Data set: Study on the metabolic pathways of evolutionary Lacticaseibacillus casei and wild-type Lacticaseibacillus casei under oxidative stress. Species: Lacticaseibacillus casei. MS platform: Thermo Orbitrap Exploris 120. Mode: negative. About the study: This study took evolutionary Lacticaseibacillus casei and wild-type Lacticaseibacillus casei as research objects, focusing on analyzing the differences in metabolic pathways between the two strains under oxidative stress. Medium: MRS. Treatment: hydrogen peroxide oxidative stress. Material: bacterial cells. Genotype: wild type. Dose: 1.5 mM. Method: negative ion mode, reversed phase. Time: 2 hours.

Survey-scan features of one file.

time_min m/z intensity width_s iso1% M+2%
5.76 515.3593 4.9e5 3 39 -
5.77 339.2541 3.5e6 3 25 -
5.77 383.2804 2.6e6 3 26 -
5.77 427.3067 1.7e6 3 29 -
5.77 725.1581 5.6e5 3 - -
5.77 190.9285 4.3e5 66 - -
5.78 837.1883 1.8e6 5 33 -
5.78 118.9269 1.4e6 8 - -
5.78 471.3331 1.1e6 2 22 -
5.78 827.1591 5.5e5 5 32 32
5.78 939.1172 4.4e5 6 - -
5.78 256.8464 1.5e6 117 - -
5.78 116.9213 8.7e5 7 - -
5.79 98.9392 2.4e6 10 - -
5.79 87.0088 1.4e6 19 - -
5.79 355.2278 1.1e6 2 26 -
5.79 400.1479 1.2e6 4 - -
5.79 693.4718 7.4e5 130 - -
5.79 196.8114 4.8e5 43 - -
5.80 198.8085 5.6e5 48 - -
5.80 160.8421 5.2e5 48 - -
5.80 789.1706 4.7e5 3 34 -
5.80 207.8369 4.6e5 6 - -
5.80 205.8398 4.0e5 10 - -
5.80 233.1548 3.0e6 2 19 -
5.80 381.1739 1.7e6 6 28 -
5.80 725.3971 8.8e5 2 40 12
5.80 442.0904 8.8e5 4 26 95
5.80 889.0959 5.9e5 4 48 -
5.80 891.1717 5.2e5 5 34 37
5.80 293.1792 2.3e6 19 - -
5.80 98.9394 2.3e6 1 - -
5.80 901.2007 1.8e6 5 31 7
5.81 243.1967 1.7e6 2 13 -
5.81 118.9270 1.2e6 9 - -
5.81 357.2646 9.0e5 2 23 -
5.83 965.2132 1.4e6 5 37 -
5.83 955.1843 5.6e5 4 35 37
5.83 953.1085 7.4e5 3 - -
5.85 917.1955 4.4e5 3 44 -
